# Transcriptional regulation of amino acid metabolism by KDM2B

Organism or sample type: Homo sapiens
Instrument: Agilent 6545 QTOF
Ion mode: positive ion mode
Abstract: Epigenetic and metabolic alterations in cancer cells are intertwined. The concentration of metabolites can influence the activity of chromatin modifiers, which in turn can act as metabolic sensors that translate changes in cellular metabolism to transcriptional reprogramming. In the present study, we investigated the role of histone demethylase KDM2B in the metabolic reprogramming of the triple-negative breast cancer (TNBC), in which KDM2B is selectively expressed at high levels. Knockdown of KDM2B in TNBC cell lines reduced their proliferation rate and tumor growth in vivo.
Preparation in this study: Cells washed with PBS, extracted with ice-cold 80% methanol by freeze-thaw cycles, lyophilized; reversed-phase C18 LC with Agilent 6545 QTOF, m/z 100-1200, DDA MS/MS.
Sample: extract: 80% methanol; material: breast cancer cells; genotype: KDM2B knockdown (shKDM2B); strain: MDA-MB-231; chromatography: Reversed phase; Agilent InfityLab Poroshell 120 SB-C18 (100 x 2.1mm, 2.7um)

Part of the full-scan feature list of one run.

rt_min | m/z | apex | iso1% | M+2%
11.42 | 959.4761 | 1.7e5 | - | -
11.43 | 105.0911 | 1.1e6 | - | -
11.43 | 206.2110 | 5.9e5 | - | -
11.43 | 183.1346 | 5.8e5 | - | -
11.43 | 877.4796 | 3.6e5 | - | -
11.43 | 119.1065 | 3.3e5 | - | -
11.43 | 779.5158 | 2.2e5 | - | -
11.43 | 939.7378 | 2.0e5 | 99 | -
11.43 | 207.1374 | 1.8e5 | - | -
11.43 | 162.9886 | 1.7e5 | - | -
11.45 | 846.0655 | 4.9e5 | - | -
11.45 | 845.7627 | 3.5e5 | - | -
11.45 | 809.0744 | 2.8e5 | 78 | -
11.45 | 268.2009 | 2.4e5 | - | -
11.45 | 779.7892 | 2.2e5 | - | -
11.45 | 939.6242 | 2.0e5 | 173 | -
11.45 | 714.8087 | 1.8e5 | - | -
11.45 | 808.9046 | 1.7e5 | 130 | -
11.45 | 460.2912 | 1.6e5 | 26 | -
11.46 | 910.2655 | 5.1e5 | 68 | -
11.46 | 163.1113 | 4.5e5 | 14 | -
11.46 | 728.6159 | 3.3e5 | - | -
11.46 | 728.8169 | 2.7e5 | - | -
11.46 | 846.3636 | 2.6e5 | - | -
11.46 | 910.0131 | 2.2e5 | 156 | -
11.46 | 728.4160 | 1.9e5 | - | -
11.46 | 779.7007 | 1.7e5 | - | -
11.46 | 237.1477 | 1.6e5 | - | -
11.47 | 214.0888 | 1.5e6 | 10 | -
11.47 | 228.2146 | 1.6e5 | - | -
11.48 | 231.1156 | 1.9e5 | - | -
11.48 | 225.1117 | 1.7e5 | - | -
11.49 | 645.3720 | 1.2e6 | 76 | -
11.49 | 769.0584 | 4.8e5 | - | -
11.49 | 705.3888 | 2.5e5 | - | -
11.49 | 569.9814 | 1.9e5 | 108 | -
11.51 | 213.1957 | 1.5e6 | - | -
11.51 | 226.1796 | 1.6e5 | - | -
11.52 | 705.2211 | 3.6e5 | - | -
11.52 | 846.1646 | 2.6e5 | - | -
11.52 | 400.2066 | 2.2e5 | 25 | -
11.53 | 383.1801 | 3.0e5 | 21 | -
11.53 | 428.2382 | 2.8e5 | 25 | -
11.53 | 369.0785 | 2.0e5 | 23 | -
11.54 | 155.1063 | 1.2e6 | 11 | -
11.54 | 165.0907 | 3.4e5 | - | -
11.54 | 288.2158 | 2.1e5 | - | -
11.58 | 1052.5506 | 1.6e5 | 91 | -
11.59 | 842.4426 | 2.1e5 | - | -
11.59 | 1052.8019 | 2.0e5 | 67 | -
11.59 | 842.2399 | 1.7e5 | 31 | -
11.60 | 144.0650 | 1.6e5 | - | -
11.61 | 183.1485 | 6.7e5 | 11 | -
11.61 | 231.1580 | 4.3e5 | - | -
11.61 | 276.2162 | 2.1e5 | - | -
11.61 | 842.6412 | 2.0e5 | - | -
11.61 | 112.1120 | 1.9e5 | - | -
11.61 | 153.1270 | 1.8e5 | - | -
11.61 | 842.8435 | 1.6e5 | - | -
11.62 | 179.0633 | 1.3e6 | 11 | -
11.62 | 128.1067 | 4.6e5 | - | -
11.62 | 288.1948 | 2.1e5 | - | -
11.66 | 89.0794 | 3.1e5 | - | -
11.67 | 176.0927 | 2.2e5 | - | -
11.68 | 172.1521 | 8.2e5 | - | -
11.70 | 788.1954 | 7.0e5 | 60 | -
11.70 | 630.7595 | 2.5e5 | - | -
11.72 | 217.1426 | 7.1e5 | - | -
11.72 | 203.1272 | 5.6e5 | - | -
11.72 | 787.9470 | 3.7e5 | 150 | -
11.72 | 136.0615 | 3.0e5 | - | -
11.72 | 220.1538 | 2.9e5 | - | -
11.72 | 248.1849 | 2.6e5 | - | -
11.73 | 464.3718 | 6.0e5 | - | -
11.73 | 420.3185 | 5.5e5 | - | -
11.73 | 114.0912 | 3.3e5 | - | -
11.73 | 177.0903 | 2.5e5 | - | -
11.73 | 408.2576 | 2.0e5 | - | -
11.75 | 197.1640 | 5.2e5 | 12 | -
11.75 | 211.0960 | 3.4e5 | - | -
11.76 | 433.3304 | 3.6e5 | - | -
11.76 | 127.0387 | 2.3e5 | - | -
11.77 | 691.3781 | 5.0e5 | 104 | -
11.77 | 1036.5638 | 2.5e5 | 137 | -
11.79 | 599.5481 | 3.1e5 | 33 | -
11.79 | 136.0213 | 2.8e5 | - | -
11.80 | 144.1380 | 4.4e5 | - | -
11.81 | 316.2470 | 2.4e5 | - | -
11.81 | 185.1529 | 1.8e5 | - | -
11.81 | 234.1693 | 1.6e5 | - | -
11.82 | 375.2425 | 4.6e5 | 46 | -
11.82 | 97.1013 | 2.8e5 | - | -
11.82 | 163.1325 | 2.2e5 | - | -
11.82 | 749.4766 | 2.1e5 | 42 | -
11.83 | 266.1950 | 3.3e5 | - | -
11.83 | 143.1063 | 2.8e5 | - | -
11.83 | 294.2264 | 2.2e5 | - | -
11.83 | 249.1691 | 1.7e5 | - | -
11.85 | 465.3760 | 1.8e5 | - | -
11.89 | 244.1902 | 9.2e5 | 15 | -
